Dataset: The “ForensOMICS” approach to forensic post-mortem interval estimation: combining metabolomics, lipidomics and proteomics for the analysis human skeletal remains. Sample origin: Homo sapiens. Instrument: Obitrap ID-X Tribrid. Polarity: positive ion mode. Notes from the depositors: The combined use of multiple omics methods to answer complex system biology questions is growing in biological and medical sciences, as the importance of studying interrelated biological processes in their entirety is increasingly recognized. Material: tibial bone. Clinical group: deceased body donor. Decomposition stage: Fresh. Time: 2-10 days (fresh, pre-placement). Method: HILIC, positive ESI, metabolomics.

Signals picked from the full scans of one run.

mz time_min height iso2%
247.1757 3.14 9.1e4 -
284.1232 3.14 8.9e4 -
202.1181 3.14 7.3e4 -
754.4406 3.14 7.1e4 -
273.1550 3.14 6.4e4 -
287.1705 3.14 5.7e4 -
171.0759 3.14 5.5e4 -
158.0807 3.14 4.2e4 -
204.1337 3.15 2.9e5 -
464.3724 3.15 1.3e5 -
115.0861 3.15 1.1e5 -
125.1069 3.15 1.1e5 -
452.2770 3.15 1.1e5 -
184.1075 3.15 9.6e4 -
408.2511 3.15 8.7e4 -
185.0915 3.15 8.6e4 -
429.2322 3.15 6.7e4 -
100.0753 3.15 4.7e4 -
168.0650 3.15 4.4e4 -
181.0578 3.16 2.5e5 -
299.1705 3.16 1.4e5 -
302.1337 3.16 1.4e5 -
419.3150 3.16 9.2e4 -
269.1236 3.16 8.6e4 -
201.9751 3.16 7.0e4 -
383.2285 3.16 6.0e4 -
359.2281 3.16 5.1e4 -
393.3107 3.16 4.9e4 -
173.4604 3.17 2.0e5 -
142.0857 3.17 4.6e4 -
347.1919 3.18 9.6e4 -
269.1590 3.18 4.7e4 -
128.0701 3.18 1.2e5 -
314.1701 3.18 1.1e5 -
292.2110 3.18 9.4e4 -
183.1122 3.18 8.6e4 -
324.1156 3.18 8.1e4 -
240.1335 3.18 6.8e4 -
474.2898 3.19 1.8e5 -
518.3157 3.19 8.7e4 -
130.1334 3.19 6.7e4 -
430.2639 3.20 2.9e5 -
214.1543 3.20 2.8e5 -
496.3030 3.20 8.4e4 -
127.0497 3.20 6.4e4 -
451.2141 3.21 1.0e5 -
331.0011 3.21 5.2e4 -
822.5706 3.21 4.9e4 -
902.6259 3.21 4.8e4 -
385.2070 3.22 2.2e5 -
410.1703 3.22 1.3e5 -
540.3289 3.22 8.8e4 -
626.3955 3.22 5.2e4 -
336.1521 3.22 4.4e4 -
386.2381 3.23 3.1e5 -
407.1884 3.23 2.2e5 -
328.1492 3.23 9.4e4 -
562.3415 3.23 6.0e4 -
399.2332 3.23 5.6e4 -
310.1365 3.23 5.4e4 -
288.1545 3.23 4.8e4 -
864.0361 3.23 4.0e4 -
352.2311 3.24 2.2e5 -
270.2166 3.24 1.3e5 -
295.1754 3.24 5.9e4 -
379.1363 3.24 4.6e4 -
328.1856 3.24 4.4e4 -
343.1257 3.25 1.6e5 -
153.0653 3.25 1.3e5 -
169.0325 3.25 1.2e5 -
173.4632 3.25 9.7e4 -
219.1735 3.25 7.9e4 -
227.2110 3.25 7.2e4 -
398.2389 3.25 5.0e4 -
154.0493 3.25 4.7e4 -
187.1071 3.25 4.6e4 -
279.1581 3.25 4.5e4 -
160.0963 3.25 4.5e4 -
228.1335 3.26 2.1e5 -
321.1434 3.26 1.9e5 -
211.1070 3.26 1.8e5 -
564.2647 3.26 1.0e5 -
848.5129 3.26 5.7e4 -
584.3550 3.26 5.7e4 -
113.0341 3.26 4.9e4 -
250.1154 3.27 1.9e5 -
229.1539 3.27 1.7e5 -
112.0752 3.27 4.7e4 -
259.1756 3.28 3.2e5 -
316.1494 3.28 1.7e5 -
252.0737 3.28 1.3e5 -
115.1225 3.28 9.8e4 -
140.0701 3.28 9.2e4 -
196.1075 3.28 9.2e4 -
272.1709 3.28 6.3e4 -
178.1333 3.29 2.3e5 -
252.2062 3.29 1.5e5 -
338.1312 3.29 1.4e5 -
449.2112 3.29 1.3e5 -
308.1571 3.29 4.4e4 -
355.2071 3.30 8.2e4 -
436.1793 3.30 6.4e4 -
606.3682 3.30 5.2e4 -
225.1591 3.31 6.9e4 -
224.1001 3.31 5.9e4 -
414.1976 3.31 4.3e4 -
299.1704 3.33 7.0e4 -
306.1438 3.33 6.0e4 -
280.0957 3.33 4.9e4 -
420.3204 3.33 4.4e4 -
626.3961 3.33 4.3e4 -
132.0650 3.34 1.6e5 -
270.1538 3.34 9.9e4 -
240.2314 3.34 7.0e4 -
627.1001 3.34 6.9e4 -
597.7493 3.34 6.3e4 -
397.2802 3.34 6.2e4 -
157.0967 3.34 6.1e4 -
328.2656 3.34 5.0e4 -
103.9552 3.34 4.9e4 -
321.1527 3.34 4.4e4 -
225.1226 3.34 4.3e4 -
190.0968 3.35 9.3e4 -
207.1221 3.35 4.2e4 -
156.1126 3.35 1.4e5 -
235.1168 3.35 7.0e4 -
291.0832 3.35 5.3e4 -
282.1438 3.35 4.6e4 -
628.3819 3.35 4.6e4 -
151.0609 3.36 2.6e5 -
142.1222 3.36 1.1e5 -
609.3851 3.36 5.1e4 -
637.1126 3.36 4.8e4 -
311.1804 3.36 4.8e4 -
578.7454 3.36 4.2e4 -
624.9553 3.36 4.2e4 -
397.2076 3.39 4.3e4 -
709.5133 3.39 4.2e4 -
572.9321 3.39 4.1e4 -
455.2607 3.39 4.1e4 -
254.1590 3.40 1.6e5 -
102.1273 3.40 1.2e5 -
209.1013 3.40 1.0e5 -
185.0915 3.40 6.6e4 -
149.1068 3.40 6.4e4 -
384.2236 3.40 5.1e4 -
672.4087 3.40 4.8e4 -
583.7430 3.40 4.7e4 -
173.4608 3.41 7.7e4 -
250.1155 3.41 7.3e4 -
519.0411 3.41 4.8e4 -
228.1335 3.42 9.1e4 -
115.0861 3.43 6.3e4 -
137.1068 3.43 5.7e4 -
469.8617 3.44 4.5e4 -
167.0809 3.45 6.5e4 -
469.2923 3.45 5.7e4 -
139.0861 3.45 4.7e4 -
373.2079 3.45 4.1e4 -
118.1222 3.46 2.8e5 -
272.1596 3.46 1.2e5 -
231.1696 3.46 8.5e4 -
184.1074 3.46 5.9e4 -
294.1416 3.47 1.1e5 -
328.1493 3.47 7.5e4 -
131.0810 3.47 6.1e4 -
287.0993 3.48 3.0e5 -
210.0843 3.48 2.4e5 -
229.0983 3.48 8.6e4 -
130.0494 3.48 7.8e4 -
655.8790 3.48 7.7e4 -
169.0578 3.48 6.1e4 -
171.0758 3.48 6.0e4 -
554.8312 3.48 5.1e4 -
640.4021 3.48 4.6e4 -
246.9765 3.48 4.2e4 -
213.1227 3.49 1.2e5 -
121.0392 3.49 7.8e4 -
142.0970 3.49 6.0e4 -
153.0629 3.49 4.5e4 -
102.0546 3.50 1.7e5 -
282.1440 3.50 1.1e5 -
453.3427 3.50 8.3e4 -
152.0813 3.50 7.1e4 -
114.0545 3.50 6.0e4 -
283.2120 3.51 1.6e5 -
302.1338 3.51 1.1e5 -
321.1526 3.51 6.5e4 -
324.1157 3.51 6.3e4 -
227.1020 3.51 4.2e4 -
116.1177 3.52 1.3e5 -
528.3129 3.52 4.2e4 -
553.0189 3.53 4.0e4 -
326.3772 3.55 3.1e5 -
778.0443 3.55 2.9e5 -
992.7428 3.55 2.7e5 -
712.5062 3.55 2.3e5 -
256.1284 3.55 2.3e5 -
799.5550 3.55 2.3e5 -
513.8876 3.55 2.2e5 -
728.5867 3.55 2.0e5 -
814.5739 3.55 2.0e5 -
433.2831 3.55 2.0e5 -
482.4043 3.55 1.8e5 -
111.0913 3.55 1.7e5 -
640.5342 3.55 1.7e5 -
660.9843 3.55 1.6e5 -
173.4600 3.55 1.6e5 -
964.7118 3.55 1.5e5 -
880.1117 3.55 1.5e5 -
858.5997 3.55 1.4e5 -
570.4562 3.55 1.4e5 -
756.5325 3.55 1.3e5 -
512.4146 3.55 1.3e5 -
389.2570 3.55 1.2e5 -
902.1248 3.55 1.2e5 -
749.0363 3.55 1.2e5 -
843.5812 3.55 1.1e5 -
556.4408 3.55 1.1e5 -
506.3916 3.55 1.0e5 -
778.5459 3.55 1.0e5 -
273.1549 3.55 1.0e5 -
564.0707 3.55 9.5e4 -
554.3925 3.55 9.4e4 -
784.4885 3.55 9.4e4 -
540.4461 3.55 9.2e4 -
113.1069 3.55 8.5e4 -
842.0244 3.55 8.3e4 -
945.6494 3.55 8.1e4 -
496.4199 3.55 8.1e4 -
518.3163 3.55 7.9e4 -
314.1702 3.55 7.2e4 -
349.1828 3.55 7.0e4 -
822.5713 3.55 7.0e4 -
318.2127 3.55 6.9e4 -
372.2589 3.55 6.9e4 -
345.2307 3.55 6.8e4 -
833.6365 3.55 6.7e4 -
393.2093 3.55 6.7e4 -
668.9817 3.55 6.6e4 -
950.7229 3.55 6.4e4 -
383.2651 3.55 6.4e4 -
710.4472 3.55 6.4e4 -
278.1744 3.55 6.4e4 -
129.0542 3.55 6.3e4 -
612.4247 3.55 6.3e4 -
888.1094 3.55 6.2e4 -
680.8052 3.55 6.0e4 -
859.1019 3.55 5.9e4 -
627.4343 3.55 5.8e4 -
863.5368 3.55 5.2e4 -
902.6264 3.55 5.2e4 -
745.5848 3.55 5.1e4 -
527.4340 3.55 5.1e4 -
597.5117 3.55 5.0e4 -
700.4250 3.55 5.0e4 -
375.3466 3.55 5.0e4 -
657.5322 3.55 5.0e4 -
466.4094 3.55 4.8e4 -
509.4592 3.55 4.7e4 -
553.4857 3.55 4.7e4 -
377.3258 3.55 4.7e4 -
540.3293 3.55 4.6e4 -
656.4508 3.55 4.6e4 -
994.7506 3.55 4.5e4 -
415.2533 3.55 4.3e4 -
430.2641 3.55 4.3e4 -
380.3368 3.55 4.2e4 -
744.4515 3.55 4.2e4 -
386.2387 3.55 4.2e4 -
343.1607 3.55 4.1e4 -
385.3786 3.55 4.1e4 -
771.5508 3.55 4.1e4 -
741.4650 3.55 4.1e4 -
266.1121 3.55 4.0e4 -
910.1218 3.55 4.0e4 -
295.1368 3.56 1.3e5 -
179.9696 3.56 6.3e4 -
116.1205 3.56 5.0e4 -
187.0570 3.59 1.8e5 -
822.0699 3.59 1.3e5 -
180.9900 3.59 4.9e4 -
641.7756 3.59 4.3e4 -
492.3762 3.59 4.3e4 -
602.9425 3.59 4.2e4 -
789.6107 3.59 4.2e4 -
331.2076 3.59 4.1e4 -
727.3276 3.60 5.4e4 -
115.7544 3.60 5.2e4 -
116.4598 3.60 4.6e4 -
237.0838 3.62 1.1e5 -
636.4443 3.62 1.0e5 -
215.1019 3.62 8.7e4 -
562.3417 3.62 8.7e4 -
651.4544 3.62 7.2e4 -
553.0187 3.62 5.3e4 -
936.5649 3.62 4.5e4 -
705.5123 3.62 4.2e4 -
251.0995 3.63 5.0e4 -
226.0678 3.64 5.7e4 -
140.0701 3.64 4.8e4 -
229.1175 3.64 8.6e4 -
281.1235 3.65 5.3e4 -
186.0754 3.65 4.8e4 -
584.8565 3.65 4.3e4 -
513.8164 3.66 1.2e5 -
524.3718 3.66 1.1e5 -
299.1704 3.66 9.6e4 -
573.8484 3.66 8.6e4 -
146.1534 3.66 7.8e4 -
321.1524 3.66 6.5e4 -
650.3943 3.66 4.2e4 -
188.1275 3.67 1.1e5 -
225.1227 3.68 4.4e4 -
621.7685 3.69 1.2e5 -
606.3682 3.69 5.0e4 -
122.0708 3.70 1.5e5 -
300.1544 3.70 1.2e5 -
593.0864 3.70 1.1e5 -
322.1365 3.70 7.7e4 -
268.1283 3.70 6.9e4 -
892.5392 3.70 6.1e4 -
683.4978 3.70 5.0e4 -
420.4041 3.70 4.8e4 -
735.0211 3.70 4.7e4 -
584.3552 3.70 4.7e4 -
580.9294 3.70 4.5e4 -
483.4075 3.70 4.3e4 -
116.0701 3.71 2.9e5 -
480.3439 3.71 1.6e5 -
346.2765 3.71 5.7e4 -
217.1539 3.72 9.0e4 -
285.1549 3.72 6.6e4 -
252.0946 3.72 6.4e4 -
598.4182 3.72 5.3e4 -
666.4667 3.72 4.5e4 -
757.0341 3.72 4.4e4 -
583.7431 3.72 4.3e4 -
141.0653 3.73 2.5e5 -
616.9580 3.73 9.5e4 -
254.1126 3.73 7.5e4 -
149.1068 3.73 7.4e4 -
644.4070 3.73 6.9e4 -
569.0673 3.73 6.1e4 -
206.1743 3.73 5.6e4 -
694.4208 3.73 5.4e4 -
327.3806 3.73 5.4e4 -
469.8615 3.73 5.3e4 -
240.1335 3.73 5.1e4 -
196.1255 3.73 4.7e4 -
128.0701 3.73 4.4e4 -
266.1105 3.73 4.4e4 -
665.7946 3.73 4.3e4 -
950.7231 3.73 4.2e4 -
628.3811 3.74 5.7e4 -
716.4343 3.74 5.5e4 -
157.0966 3.74 5.0e4 -
902.6252 3.74 4.8e4 -
115.0749 3.74 4.8e4 -
511.8271 3.74 4.3e4 -
114.1022 3.75 1.0e5 -
244.1284 3.75 7.3e4 -
612.7592 3.75 4.7e4 -
563.4015 3.76 1.8e5 -
259.0487 3.76 1.6e5 -
672.4084 3.76 7.5e4 -
690.9949 3.76 5.8e4 -
760.4606 3.76 5.7e4 -
945.6493 3.76 4.9e4 -
745.5846 3.76 4.5e4 -
539.7168 3.76 4.3e4 -
175.1200 3.76 4.1e4 -
173.4614 3.77 1.3e5 -
105.0695 3.77 1.3e5 -
135.0912 3.77 1.2e5 -
577.8667 3.77 6.9e4 -
122.0960 3.77 6.7e4 -
138.0545 3.77 5.0e4 -
150.0770 3.78 1.0e5 -
169.1330 3.78 4.8e4 -
775.9840 3.79 6.2e4 -
533.8407 3.79 5.3e4 -
155.0810 3.80 5.4e4 -
242.1128 3.80 5.3e4 -
627.1001 3.80 4.2e4 -
779.0469 3.80 4.1e4 -
666.1292 3.82 5.9e4 -
184.1074 3.83 2.7e5 -
369.2493 3.83 1.1e5 -
166.0969 3.83 1.1e5 -
293.2426 3.83 5.8e4 -
186.1231 3.83 5.3e4 -
123.0912 3.84 4.9e4 -
149.0704 3.84 4.9e4 -
215.1747 3.86 9.2e4 -
815.0741 3.86 6.8e4 -
110.0596 3.86 6.2e4 -
946.1503 3.86 5.7e4 -
705.5117 3.86 5.0e4 -
489.8144 3.86 4.4e4 -
